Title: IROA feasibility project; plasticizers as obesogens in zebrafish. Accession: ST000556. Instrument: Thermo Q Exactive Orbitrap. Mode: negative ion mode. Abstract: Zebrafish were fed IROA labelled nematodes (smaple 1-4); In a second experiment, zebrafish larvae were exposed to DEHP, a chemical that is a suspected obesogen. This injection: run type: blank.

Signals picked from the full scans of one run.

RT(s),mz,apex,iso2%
429,180.041,5.3e4,-
429,82.029,2.9e4,-
429,167.046,2.0e4,-
429,126.039,1.1e4,-
429,154.062,2.9e4,-
429,165.030,1.3e4,-
429,151.014,1.0e4,-
430,237.063,1.7e4,-
430,112.979,1.4e4,-
430,104.025,1.4e4,-
430,202.047,8.6e3,-
430,101.024,1.1e4,-
430,271.068,8.7e3,-
430,181.992,2.3e4,-
431,272.988,1.5e4,-
431,184.072,1.9e4,-
431,183.052,1.1e4,-
432,87.008,6.1e4,-
432,121.041,4.0e4,-
432,139.051,3.6e4,-
432,179.057,3.0e4,-
432,166.025,1.8e4,-
432,138.067,1.8e4,-
432,196.072,1.6e4,-
432,161.057,9.3e3,-
432,110.036,6.2e4,-
432,96.009,5.7e4,-
432,126.031,4.9e4,-
432,151.051,1.7e4,-
432,167.057,1.6e4,-
432,177.042,1.4e4,-
432,294.084,1.2e4,-
432,128.047,1.0e4,-
432,217.073,9.8e3,-
432,171.020,9.3e3,-
432,127.996,1.9e4,-
432,201.077,1.4e4,-
432,88.902,1.1e4,-
432,249.063,1.1e4,-
432,89.075,3.4e4,-
432,91.093,1.4e4,-
432,151.063,1.4e4,-
432,113.110,1.3e4,-
433,88.899,3.2e4,-
433,178.062,1.9e4,-
433,90.912,1.2e4,-
433,223.083,1.1e4,-
433,112.859,1.0e4,-
433,80.025,1.3e4,-
433,168.078,1.0e4,-
434,238.990,1.1e4,-
434,239.078,1.1e4,-
434,85.012,1.1e4,-
434,190.062,9.4e3,-
434,255.073,8.9e3,-
434,120.020,2.0e4,-
434,219.088,1.3e4,-
434,141.067,1.3e4,-
434,200.985,1.0e4,-
434,84.020,9.5e3,-
435,92.007,7.1e4,-
435,160.052,1.3e4,-
435,195.052,1.3e4,-
435,113.017,1.2e4,-
435,140.047,7.4e4,-
435,91.030,2.7e4,-
435,233.067,1.2e4,-
435,95.025,5.8e4,-
435,142.975,9.6e3,-
436,164.047,5.4e4,-
436,88.966,2.9e4,-
436,187.993,1.2e4,-
437,89.075,2.8e4,-
437,84.028,2.3e4,-
437,113.111,1.2e4,-
437,153.042,9.1e3,-
437,187.062,1.8e4,-
437,167.033,1.1e4,-
438,119.025,3.1e4,-
438,188.331,1.6e4,-
439,189.984,3.4e4,-
439,221.068,1.8e4,-
440,118.041,2.1e4,-
440,134.036,5.9e4,-
440,137.055,1.1e4,-
440,142.062,1.0e4,-
440,165.078,8.7e3,-
440,95.025,5.4e4,-
440,175.062,2.9e4,-
440,205.073,1.7e4,-
440,208.073,9.7e3,-
441,176.952,2.2e4,-
441,114.936,4.2e4,-
441,116.934,2.3e4,-
441,223.798,1.6e4,-
441,85.012,8.7e3,-
442,182.921,2.6e4,-
442,88.967,2.3e4,-
442,127.897,1.6e4,-
442,108.935,1.1e4,-
442,122.024,9.7e3,-
442,138.860,1.9e4,-
442,225.795,1.1e4,-
442,92.007,7.3e4,-
442,125.900,5.4e4,-
442,166.908,9.9e3,-
443,89.010,2.8e4,-
443,221.801,1.4e4,-
443,298.916,8.6e3,-
443,202.992,1.8e4,-
444,180.923,3.4e4,-
444,111.009,1.1e4,-
444,90.912,1.1e4,-
444,112.859,1.1e4,-
444,206.057,9.3e3,-
444,197.999,1.3e4,-
444,88.902,1.1e4,-
445,89.075,2.9e4,-
445,91.093,1.7e4,-
445,113.110,1.5e4,-
445,175.196,9.6e3,-
445,189.078,1.7e4,-
445,90.980,1.3e4,-
445,88.899,2.3e4,-
445,112.051,1.6e4,-
445,230.041,8.7e3,-
447,92.007,6.9e4,-
447,164.836,1.1e4,-
448,105.046,1.5e4,-
448,115.023,8.7e3,-
449,92.007,6.8e4,-
449,149.046,2.3e4,-
449,123.056,2.2e4,-
449,108.056,1.1e4,-
449,193.073,2.1e4,-
449,89.075,1.5e4,-
449,197.981,1.1e4,-
449,91.094,8.8e3,-
449,82.040,1.1e4,-
449,202.073,1.0e4,-
450,122.024,8.7e3,-
450,95.025,5.5e4,-
451,92.007,6.6e4,-
451,203.058,1.1e4,-
452,203.093,1.0e4,-
452,173.082,1.0e4,-
452,162.067,1.4e4,-
452,147.067,1.2e4,-
452,94.994,9.0e3,-
453,161.046,2.0e4,-
453,132.995,8.6e3,-
453,92.007,6.8e4,-
453,124.051,6.2e4,-
453,95.025,5.2e4,-
453,269.855,9.1e3,-
454,508.875,9.0e3,-
454,132.057,2.1e4,-
454,88.966,2.0e4,-
454,90.981,1.2e4,-
454,112.955,1.2e4,-
454,89.007,1.4e4,-
455,182.994,1.1e4,-
455,136.909,1.2e4,-
456,90.009,1.3e4,-
457,89.075,1.0e4,-
457,177.078,1.4e4,-
458,112.989,5.7e4,-
458,197.981,9.8e3,-
459,92.007,7.6e4,-
459,133.052,1.3e4,-
459,112.955,1.2e4,-
460,113.019,1.2e4,-
460,148.051,5.5e4,-
460,131.036,2.6e4,-
460,150.067,2.3e4,-
460,133.041,1.4e4,-
460,89.011,1.5e4,-
460,202.992,2.3e4,-
463,91.030,2.1e4,-
464,154.974,1.8e4,-
464,144.041,9.4e3,-
464,89.991,7.4e4,-
464,95.025,4.3e4,-
465,225.007,1.2e4,-
466,171.002,1.5e4,-
467,92.007,7.6e4,-
467,92.025,7.7e4,-
467,95.025,4.7e4,-
467,163.063,3.7e4,-
468,131.071,2.4e4,-
468,91.030,1.9e4,-
470,294.885,9.7e3,-
470,452.921,8.9e3,-
471,107.036,4.6e4,-
471,203.092,1.7e4,-
471,201.077,2.5e4,-
471,288.936,8.9e3,-
472,181.048,9.0e3,-
472,238.989,8.8e3,-
472,143.071,9.0e3,-
473,121.052,2.1e4,-
474,90.009,1.0e4,-
474,165.041,9.3e3,-
474,233.103,1.2e4,-
475,99.019,5.0e4,-
476,137.024,1.8e4,-
476,190.001,1.6e4,-
477,188.994,2.3e4,-
477,175.015,9.0e3,-
478,157.051,1.4e4,-
479,92.025,6.5e4,-
479,359.098,1.9e4,-
480,88.966,1.1e4,-
481,92.025,6.6e4,-
481,95.025,4.1e4,-
482,87.008,4.0e4,-
482,187.992,1.2e4,-
483,101.024,8.9e3,-
483,132.946,8.7e3,-
483,72.992,4.8e4,-
484,200.934,9.1e3,-
485,168.989,3.3e4,-
485,144.943,1.2e4,-
486,212.979,2.3e4,-
486,233.006,1.4e4,-
486,145.087,9.7e3,-
486,196.072,8.7e3,-
487,121.030,7.1e4,-
487,89.024,3.2e4,-
487,203.092,1.7e4,-
488,239.056,9.0e3,-
489,112.989,5.4e4,-
489,112.979,1.4e4,-
489,230.955,9.3e3,-
489,213.964,2.3e4,-
490,72.992,3.7e4,-
491,72.992,4.1e4,-
491,197.009,1.2e4,-
492,91.030,1.9e4,-
492,174.897,9.7e3,-
492,87.008,3.8e4,-
492,95.025,3.4e4,-
492,92.025,6.9e4,-
492,176.960,4.4e4,-
493,191.988,1.8e4,-
493,112.999,7.4e4,-
493,107.044,1.9e4,-
494,215.092,1.0e4,-
494,246.946,8.7e3,-
495,186.113,3.2e4,-
495,90.998,2.4e4,-
495,146.036,1.1e4,-
496,182.945,1.0e4,-
497,219.000,1.0e4,-
498,320.887,1.4e4,-
498,112.989,5.4e4,-
498,112.979,1.4e4,-
499,92.025,6.1e4,-
500,247.119,3.2e4,-
502,102.019,1.4e4,-
503,126.881,8.7e3,-
503,582.882,9.9e3,-
503,243.946,1.9e4,-
504,304.914,7.7e4,-
504,78.958,1.9e4,-
505,205.073,9.4e3,-
505,215.092,1.3e4,-
505,110.044,9.8e3,-
506,217.108,1.5e4,-
506,185.082,1.5e4,-
507,174.893,9.8e3,-
507,119.036,9.0e3,-
508,187.097,3.1e4,-
508,178.948,6.8e4,-
508,86.024,1.4e4,-
508,104.025,8.8e3,-
509,187.941,9.0e3,-
509,644.850,8.7e3,-
510,172.868,9.7e3,-
510,98.024,3.2e4,-
510,154.898,1.3e4,-
510,481.265,1.7e4,-
511,92.928,1.5e4,-
511,86.024,1.3e4,-
511,226.928,2.6e4,-
511,159.102,9.0e3,-
513,92.025,5.9e4,-
513,361.224,4.7e4,-
513,78.958,1.9e4,-
513,82.971,1.5e4,-
513,198.989,1.4e4,-
514,294.885,9.9e3,-
514,257.034,2.2e4,-
514,92.928,1.7e4,-
515,112.989,5.7e4,-
515,263.051,1.5e4,-
515,112.979,1.7e4,-
516,157.052,9.3e3,-
517,92.025,5.4e4,-
517,215.128,1.2e4,-
517,175.097,5.0e4,-
518,508.875,1.3e4,-
518,199.097,8.8e3,-
519,361.224,6.6e4,-
519,243.085,8.6e3,-
519,234.912,1.4e4,-
520,78.958,1.5e4,-
520,150.031,9.8e3,-
520,229.108,8.7e3,-
520,228.994,3.2e4,-
520,174.896,9.2e3,-
521,91.025,1.5e4,-
521,92.025,5.5e4,-
521,166.924,6.2e4,-
522,175.019,8.7e3,-
522,179.035,1.9e4,-
522,481.265,1.0e4,-
523,145.087,1.3e4,-
523,92.007,8.4e4,-
523,90.981,1.6e4,-
523,429.210,1.6e4,-
523,248.909,9.9e3,-
524,187.097,2.6e4,-
524,78.958,1.7e4,-
524,359.176,9.2e3,-
524,217.108,3.6e4,-
524,98.024,3.0e4,-
524,261.135,2.8e4,-
525,239.054,2.8e4,-
525,127.077,2.7e4,-
525,157.087,2.9e4,-
525,255.019,1.0e4,-
526,481.265,2.5e4,-
526,261.035,1.0e4,-
526,269.855,8.8e3,-
526,78.958,1.8e4,-
527,372.902,2.5e4,-
527,175.016,9.4e3,-
529,98.024,2.6e4,-
529,226.966,2.0e4,-
529,232.944,1.2e4,-
529,481.265,2.3e4,-
529,95.025,1.9e4,-
530,112.989,5.1e4,-
530,78.958,1.9e4,-
530,305.161,1.4e4,-
530,92.025,6.0e4,-
532,78.958,1.7e4,-
532,300.901,1.9e4,-
533,200.129,8.8e3,-
533,201.114,3.2e4,-
533,259.119,1.8e4,-
533,78.958,1.6e4,-
533,130.965,1.9e4,-
534,329.122,1.1e4,-
534,97.040,2.2e4,-
535,88.003,7.4e4,-
535,200.986,9.3e3,-
536,92.025,5.9e4,-
536,135.045,1.1e4,-
536,361.224,6.3e4,-
537,179.035,2.9e4,-
537,326.902,1.0e4,-
538,133.052,9.3e3,-
538,92.007,8.3e4,-
539,93.007,3.7e4,-
539,259.119,1.4e4,-
540,92.025,5.6e4,-
540,229.108,1.4e4,-
540,151.013,1.1e4,-
541,231.124,3.3e4,-
541,112.989,5.3e4,-
541,429.210,2.2e4,-
541,241.038,1.0e4,-
543,151.040,2.4e4,-
543,246.936,8.7e3,-
544,217.011,9.6e3,-
544,92.928,1.5e4,-
545,88.003,6.1e4,-
546,149.024,4.6e4,-
546,185.082,1.6e4,-
546,92.025,5.8e4,-
546,159.102,9.3e3,-
547,82.971,1.6e4,-
548,199.097,1.3e4,-
548,191.946,1.2e4,-
548,232.914,3.3e4,-
550,78.958,1.8e4,-
550,101.024,1.2e4,-
550,463.256,1.0e4,-
551,201.114,1.2e4,-
551,159.979,1.8e4,-
553,252.137,1.9e4,-
553,190.991,9.2e3,-
554,253.144,2.7e4,-
554,243.124,5.4e4,-
554,271.050,4.5e4,-
554,143.071,1.4e4,-
554,125.097,1.2e4,-
554,277.066,3.7e4,-
